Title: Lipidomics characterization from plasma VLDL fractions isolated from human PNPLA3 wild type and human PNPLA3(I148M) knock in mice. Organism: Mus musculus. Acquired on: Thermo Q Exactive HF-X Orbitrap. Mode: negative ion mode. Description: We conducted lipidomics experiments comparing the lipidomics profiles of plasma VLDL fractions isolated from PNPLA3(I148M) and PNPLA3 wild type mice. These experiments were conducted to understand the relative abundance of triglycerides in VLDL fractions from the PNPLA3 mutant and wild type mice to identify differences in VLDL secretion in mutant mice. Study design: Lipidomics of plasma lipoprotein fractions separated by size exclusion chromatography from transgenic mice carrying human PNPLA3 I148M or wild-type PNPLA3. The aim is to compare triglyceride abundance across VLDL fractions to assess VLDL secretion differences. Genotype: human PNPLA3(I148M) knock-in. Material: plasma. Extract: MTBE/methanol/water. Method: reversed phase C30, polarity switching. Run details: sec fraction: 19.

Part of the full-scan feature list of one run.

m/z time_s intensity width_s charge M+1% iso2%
620.8647 1451 7.4e4 9 - - -
426.9833 1451 6.5e4 9 - - -
568.8911 1451 6.4e4 7 - - -
237.0875 1451 5.6e4 10 - - -
224.8685 1452 1.5e5 13 - - -
793.6295 1452 1.3e5 63 - - -
236.1056 1452 1.0e5 24 - - -
297.1530 1452 7.8e4 8 - - -
852.9643 1452 7.7e4 9 - - -
301.0766 1452 7.3e4 8 - - -
457.1668 1452 6.3e4 5 - - -
367.9069 1453 1.4e5 39 - - -
333.9382 1453 1.0e5 10 - - -
402.9848 1453 6.0e4 6 - - -
262.1237 1454 1.2e5 13 - - -
313.0466 1454 1.2e5 21 - - -
565.5569 1454 1.0e5 32 - - -
304.1265 1454 8.0e4 7 - - -
269.1399 1454 7.5e4 4 - - -
472.9358 1455 1.2e5 18 - - -
440.4194 1455 1.0e5 5 - - -
341.1580 1455 6.7e4 11 - - -
224.8632 1456 1.8e5 57 - - -
346.8720 1456 1.2e5 8 - - -
264.9343 1456 1.2e5 7 - - -
286.1162 1456 8.4e4 15 - - -
231.0481 1456 8.4e4 8 - - -
763.6069 1456 6.5e4 10 - - -
331.1128 1457 1.2e5 28 - - -
213.0990 1457 1.0e5 22 - - -
301.5255 1457 8.5e4 40 - - -
290.1109 1458 9.1e4 10 - - -
551.5415 1459 1.2e5 32 - - -
317.9656 1459 1.1e5 10 - - -
225.8969 1459 1.0e5 20 - - -
362.8760 1459 9.9e4 17 - - -
454.4352 1459 9.1e4 14 - - -
510.8819 1460 1.2e5 28 - - -
482.4665 1460 9.0e4 27 - - -
255.1096 1460 7.2e4 6 - - -
248.8285 1461 1.1e5 18 - - -
468.4511 1462 1.0e5 11 - - -
327.0927 1462 1.0e5 6 - - -
835.8130 1462 7.2e4 5 - - -
253.0890 1462 9.7e4 32 - - -
384.0838 1462 9.6e4 12 - - -
485.1618 1462 9.3e4 8 - - -
262.9895 1462 8.2e4 8 - - -
507.8762 1462 8.0e4 15 - - -
375.1643 1463 1.0e5 16 - - -
421.9423 1463 1.0e5 5 - - -
467.9478 1463 9.5e4 37 - - -
258.1214 1463 9.0e4 24 - - -
229.1087 1463 7.5e4 6 - - -
308.9162 1463 6.8e4 4 - - -
264.9345 1464 1.1e5 18 - - -
378.9184 1464 1.0e5 14 - - -
542.8547 1464 7.4e4 8 - - -
762.6024 1465 1.8e5 15 - - -
719.5860 1465 1.1e5 13 - - -
345.9827 1465 9.1e4 6 - - -
229.0503 1466 1.5e5 24 - - -
713.6211 1466 1.1e5 13 - - -
744.5981 1466 8.2e4 13 - - -
565.5569 1467 9.6e4 8 - - -
710.6506 1467 9.5e4 24 - - -
500.9066 1467 9.1e4 13 - - -
402.9850 1467 6.6e4 7 - - -
264.0954 1468 9.8e4 11 - - -
625.5773 1468 8.4e4 12 - - -
243.0602 1469 1.2e5 71 - - -
243.1027 1469 1.1e5 35 - - -
267.0106 1469 7.4e4 8 - - -
780.7520 1469 7.1e4 10 - - -
239.1294 1469 6.3e4 8 - - -
224.8670 1469 1.9e5 52 - - -
620.8647 1469 1.1e5 6 - - -
314.1090 1469 1.0e5 17 - - -
426.9842 1470 9.1e4 11 - - -
249.2138 1470 8.4e4 3 - - -
294.9534 1471 1.2e5 40 - - -
249.1172 1471 1.1e5 30 - - -
458.8948 1471 8.9e4 25 - - -
383.3535 1471 8.0e4 13 - - -
317.9656 1472 1.2e5 8 - - -
315.0823 1472 9.9e4 10 - - -
572.8877 1473 9.4e4 47 - - -
262.9893 1473 9.1e4 4 - - -
300.9761 1473 7.6e4 14 - - -
852.9628 1474 9.5e4 11 - - -
276.1036 1474 9.0e4 52 - - -
248.8291 1475 1.0e5 8 - - -
269.1399 1476 9.8e4 15 - - -
466.9447 1476 7.4e4 8 - - -
514.9216 1476 1.0e5 33 - - -
486.4234 1476 9.9e4 17 - - -
378.9183 1476 8.8e4 12 - - -
840.9455 1476 8.2e4 11 - - -
508.8936 1476 8.0e4 7 - - -
247.0939 1477 1.1e5 25 - - -
467.9479 1477 8.9e4 17 2 86 -
212.9877 1477 8.6e4 10 - - -
227.1151 1477 8.0e4 12 - - -
228.9815 1477 6.8e4 7 - - -
578.8692 1478 1.1e5 15 - - -
496.4825 1478 8.8e4 8 - - -
482.9575 1479 1.4e5 51 - - -
492.8561 1479 1.3e5 22 - - -
248.7299 1479 1.2e5 18 - - -
482.4664 1479 1.1e5 5 - - -
567.5372 1479 6.1e4 17 - - -
273.1205 1480 1.2e5 226 - - -
385.9391 1480 1.1e5 42 - - -
456.8979 1480 9.4e4 13 - - -
486.9515 1480 7.8e4 13 - - -
490.8575 1480 5.7e4 5 - - -
586.8382 1481 1.0e5 23 - - -
756.9452 1481 9.7e4 21 - - -
606.8495 1481 9.0e4 23 - - -
304.1265 1481 8.8e4 16 - - -
400.1088 1481 7.8e4 9 - - -
779.7497 1482 1.0e5 59 - - -
230.0413 1482 1.0e5 44 - - -
724.6899 1482 9.8e4 18 - - -
375.1640 1482 8.9e4 13 - - -
542.8549 1482 8.2e4 10 - - -
229.9375 1482 6.9e4 8 - - -
625.5767 1483 1.1e5 17 - - -
314.1087 1483 1.1e5 19 - - -
236.1055 1483 1.1e5 25 - - -
248.8263 1483 1.1e5 14 - - -
466.9445 1483 8.0e4 6 - - -
586.9033 1483 7.1e4 17 - - -
500.9064 1483 1.3e5 37 - - -
472.9359 1483 9.8e4 34 - - -
570.8904 1484 1.1e5 70 - - -
266.9103 1484 8.1e4 13 - - -
551.5412 1485 1.4e5 13 - - -
213.0989 1485 1.0e5 12 - - -
247.7951 1485 9.0e4 25 - - -
646.8567 1485 7.6e4 9 - - -
510.8822 1486 1.1e5 24 - - -
439.8890 1486 1.1e5 35 - - -
315.1423 1486 1.0e5 21 - - -
358.0868 1486 9.7e4 15 - - -
529.4718 1486 9.6e4 10 - - -
471.1460 1486 7.2e4 17 - - -
237.0758 1487 1.6e5 60 - - -
653.6081 1487 7.2e4 6 - - -
454.4350 1488 1.0e5 10 - - -
332.9226 1488 9.7e4 7 - - -
399.1501 1489 1.0e5 13 - - -
514.4545 1489 9.9e4 39 - - -
317.9656 1489 8.6e4 12 - - -
202.9178 1489 5.7e4 7 - - -
507.2075 1490 2.0e5 54 - - -
798.6072 1490 1.3e5 26 - - -
225.8969 1490 1.3e5 10 - - -
262.9895 1490 1.1e5 27 - - -
229.1307 1490 6.0e4 5 - - -
535.9344 1490 8.6e4 8 - - -
249.1199 1490 8.6e4 6 - - -
556.8709 1490 7.5e4 17 - - -
1011.8731 1490 7.3e4 10 - - -
298.1160 1490 5.5e4 6 - - -
814.6018 1491 2.0e5 42 - - -
334.9977 1491 8.5e4 8 - - -
362.8758 1491 7.3e4 5 - - -
341.1580 1492 8.6e4 12 - - -
246.1211 1492 8.6e4 12 - - -
331.1128 1493 1.2e5 24 - - -
344.0907 1493 1.1e5 27 - - -
492.8560 1493 7.6e4 10 - - -
300.0814 1494 1.3e5 42 - - -
250.9644 1494 1.2e5 8 - - -
511.4738 1495 1.4e5 21 - - -
696.6586 1495 1.3e5 58 - - -
294.1793 1495 1.2e5 64 - - -
521.9151 1495 8.2e4 10 - - -
371.1686 1495 8.0e4 5 - - -
212.9875 1495 6.7e4 10 - - -
231.0485 1496 7.9e4 10 - - -
313.0460 1496 7.6e4 4 - - -
303.1317 1497 9.5e4 12 - - -
568.8920 1497 9.2e4 10 - - -
247.7947 1497 8.9e4 10 - - -
570.5168 1497 7.9e4 30 - - -
756.9458 1497 1.2e5 11 - - -
482.4664 1497 9.9e4 14 - - -
244.1066 1497 9.3e4 65 - - -
807.7807 1497 9.2e4 10 - - -
539.5055 1497 6.9e4 3 - - -
737.5824 1498 1.1e5 10 - - -
426.9512 1498 1.1e5 66 - - -
578.8695 1498 9.8e4 11 - - -
400.1086 1498 6.9e4 5 - - -
514.9215 1499 1.2e5 10 - - -
852.9644 1500 9.9e4 29 - - -
586.8377 1500 8.5e4 10 - - -
221.1541 1500 7.9e4 24 - - -
891.8751 1500 7.5e4 5 - - -
385.1346 1501 9.1e4 4 - - -
470.9132 1501 8.7e4 13 - - -
556.8714 1501 8.5e4 5 - - -
323.0362 1501 8.0e4 6 - - -
229.1078 1501 6.4e4 10 - - -
544.9667 1503 9.8e4 19 - - -
241.0946 1503 9.4e4 25 - - -
317.9654 1503 9.1e4 13 - - -
269.1400 1503 8.2e4 17 - - -
496.4830 1503 6.5e4 8 - - -
838.9483 1504 1.4e5 50 - - -
620.8643 1504 9.9e4 20 - - -
736.5856 1504 9.3e4 22 - - -
267.0104 1504 7.3e4 10 - - -
724.6910 1504 7.1e4 7 - - -
510.4977 1504 6.0e4 5 - - -
262.0750 1504 2.0e5 19 - - -
588.8355 1504 1.1e5 10 - - -
248.8297 1504 1.1e5 7 - - -
656.9482 1504 8.5e4 8 - - -
719.5873 1504 8.3e4 18 - - -
471.1462 1504 6.6e4 7 - - -
428.1014 1505 1.3e5 21 - - -
840.9456 1505 1.1e5 18 - - -
344.0911 1505 1.0e5 13 - - -
793.6297 1505 9.3e4 18 - - -
399.9601 1505 9.2e4 28 - - -
606.8483 1505 9.0e4 16 - - -
713.6209 1505 8.9e4 13 - - -
236.1056 1505 8.2e4 19 - - -
237.0876 1505 7.0e4 5 - - -
471.4044 1506 1.4e5 42 - - -
304.1265 1506 9.9e4 9 - - -
276.1037 1506 8.4e4 18 - - -
539.5044 1507 9.7e4 8 - - -
248.7300 1508 1.2e5 31 - - -
542.4859 1509 1.1e5 31 - - -
556.8705 1509 8.6e4 7 - - -
249.1180 1510 1.1e5 25 - - -
456.8980 1510 8.2e4 14 - - -
231.0486 1510 7.2e4 24 - - -
584.9064 1510 1.1e5 19 - - -
250.1598 1510 1.0e5 59 - - -
264.9344 1510 9.5e4 7 - - -
570.8895 1510 8.7e4 11 - - -
467.9481 1510 8.2e4 16 - - -
586.8375 1510 7.9e4 8 - - -
248.9379 1511 1.9e5 15 - - -
341.1081 1511 8.7e4 14 - - -
248.8289 1512 1.2e5 8 - - -
313.0466 1512 1.2e5 16 - - -
542.8551 1512 1.0e5 22 - - -
292.0902 1512 8.8e4 11 - - -
458.8947 1512 7.1e4 8 - - -
484.9549 1513 1.2e5 39 - - -
301.5257 1513 9.0e4 18 - - -
269.1400 1513 8.5e4 8 - - -
622.8613 1513 7.7e4 6 - - -
247.0940 1514 9.5e4 18 - - -
333.9384 1514 7.8e4 18 - - -
385.1339 1514 7.3e4 8 - - -
243.1027 1515 9.2e4 17 - - -
286.1161 1515 8.4e4 9 - - -
294.1795 1515 6.5e4 6 - - -
224.8654 1517 1.5e5 9 - - -
249.0099 1517 1.5e5 6 - - -
249.0018 1518 2.0e5 3 - - -
327.0925 1518 1.0e5 12 - - -
485.1620 1518 9.0e4 16 - - -
355.1245 1518 8.6e4 7 - - -
246.1211 1518 8.4e4 8 - - -
253.0888 1518 1.7e5 6 - - -
314.1089 1518 1.1e5 11 - - -
229.1307 1518 1.0e5 11 - - -
413.1410 1518 8.4e4 8 - - -
227.1150 1518 7.3e4 7 - - -
278.1108 1519 1.8e5 8 - - -
313.1137 1519 1.1e5 8 - - -
229.0504 1519 9.8e4 4 - - -
245.1254 1519 9.1e4 4 - - -
375.0979 1519 7.9e4 11 - - -
397.1461 1520 2.2e5 8 - - -
724.8744 1520 1.8e5 5 - - -
356.1193 1520 1.6e5 6 - - -
219.1095 1520 1.3e5 7 - - -
385.1466 1520 1.1e5 9 - - -
288.1315 1520 1.0e5 5 - - -
262.1173 1520 9.3e4 4 - - -
536.8851 1520 8.8e4 8 - - -
325.1133 1520 7.3e4 4 - - -
216.1122 1520 6.7e4 7 - - -
242.1256 1520 5.5e4 5 - - -
327.1428 1521 2.1e5 8 - - -
249.0065 1521 1.7e5 29 - - -
507.8764 1521 1.6e5 7 - - -
333.1531 1521 1.6e5 7 - - -
468.8971 1521 1.6e5 4 - - -
311.0975 1521 1.5e5 8 - - -
258.1210 1521 1.5e5 9 - - -
385.1845 1521 1.4e5 7 - - -
792.8606 1521 1.3e5 5 - - -
315.1426 1521 1.3e5 8 - - -
363.0039 1521 1.2e5 6 - - -
200.9190 1521 1.1e5 42 - - -
301.1631 1521 1.1e5 4 - - -
285.9673 1521 1.1e5 11 - - -
566.9038 1521 1.1e5 7 - - -
381.1508 1521 1.1e5 13 - - -
385.9390 1521 1.1e5 7 - - -
276.1311 1521 1.1e5 7 - - -
425.1412 1521 1.0e5 7 - - -
257.1256 1521 1.0e5 60 - - -
345.1032 1521 1.0e5 4 - - -
202.9178 1521 9.6e4 15 - - -
213.0990 1521 9.5e4 30 - - -
370.1848 1521 8.9e4 7 - - -
300.1317 1521 8.9e4 10 - - -
255.1098 1521 8.4e4 4 - - -
467.9479 1521 8.2e4 8 - - -
264.9345 1522 2.1e5 6 - - -
439.8890 1522 2.1e5 6 - - -
341.1583 1522 2.0e5 8 - - -
411.1614 1522 1.8e5 8 - - -
369.1531 1522 1.7e5 5 - - -
344.1191 1522 1.6e5 10 - - -
259.1050 1522 1.6e5 9 - - -
386.1796 1522 1.5e5 7 - - -
347.1688 1522 1.5e5 7 - - -
429.1723 1522 1.5e5 8 - - -
339.1791 1522 1.5e5 4 - - -
266.9104 1522 1.5e5 10 - - -
325.1634 1522 1.4e5 5 - - -
383.1689 1522 1.4e5 7 - - -
498.9162 1522 1.3e5 8 - - -
400.9094 1522 1.3e5 6 - - -
304.1265 1522 1.1e5 10 - - -
323.1476 1522 1.1e5 4 - - -
270.1209 1522 1.1e5 8 - - -
373.1475 1522 1.1e5 9 - - -
441.1356 1522 1.0e5 9 - - -
441.2218 1522 1.0e5 6 - - -
400.1953 1522 9.1e4 5 - - -
311.1479 1522 9.0e4 6 - - -
327.1790 1522 8.6e4 7 - - -
368.1690 1522 8.3e4 5 - - -
321.1319 1522 8.2e4 5 - - -
361.1848 1522 8.0e4 9 - - -
297.1685 1522 7.5e4 6 - - -
325.1266 1522 5.9e4 6 - - -
401.9256 1522 5.0e4 4 - - -
248.9445 1523 1.9e5 12 - - -
441.1719 1523 1.8e5 7 - - -
295.0161 1523 1.8e5 7 - - -
272.1370 1523 1.7e5 7 - - -
430.9284 1523 1.7e5 8 - - -
229.9159 1523 1.6e5 9 - - -
439.1563 1523 1.4e5 7 - - -
514.8933 1523 1.4e5 6 - - -
457.2171 1523 1.4e5 5 - - -
427.2063 1523 1.4e5 6 - - -
273.0846 1523 1.3e5 8 - - -
318.1421 1523 1.2e5 8 - - -
287.1478 1523 1.2e5 8 - - -
435.8942 1523 1.2e5 12 - - -
373.1845 1523 1.2e5 5 - - -
439.2061 1523 1.1e5 5 - - -
475.8090 1523 1.1e5 4 - - -
379.1504 1523 1.0e5 10 - - -
328.9042 1523 9.6e4 8 - - -
355.1738 1523 9.2e4 8 - - -
582.8806 1523 8.9e4 8 - - -
336.9420 1523 7.8e4 7 - - -
369.1895 1523 7.5e4 4 - - -
484.1775 1523 6.9e4 7 - - -
213.0491 1523 6.4e4 4 - - -
339.1427 1523 6.1e4 5 - - -
399.1500 1523 5.8e4 8 - - -
495.1947 1523 5.6e4 4 - - -
296.1354 1524 2.1e5 4 - - -
498.7861 1524 1.6e5 4 - - -
487.2277 1524 1.3e5 4 - - -
260.9163 1524 1.2e5 10 - - -
398.1795 1524 1.2e5 4 - - -
401.1412 1524 1.1e5 9 - - -
471.2325 1524 8.7e4 4 - - -
455.2016 1524 8.1e4 4 - - -
315.1787 1524 7.5e4 9 - - -
337.1638 1524 6.5e4 5 - - -
288.9367 1525 1.8e5 7 - - -
387.1640 1525 1.4e5 11 - - -
276.9735 1525 1.2e5 6 - - -
356.9249 1525 9.5e4 8 - - -
245.0890 1525 8.9e4 13 - - -
203.0599 1525 7.3e4 4 - - -
272.9594 1525 1.1e5 6 - - -
201.1346 1525 6.7e4 8 - - -
250.1596 1525 5.5e4 11 - - -
247.9833 1526 2.0e5 4 - - -
259.9361 1526 1.2e5 12 - - -
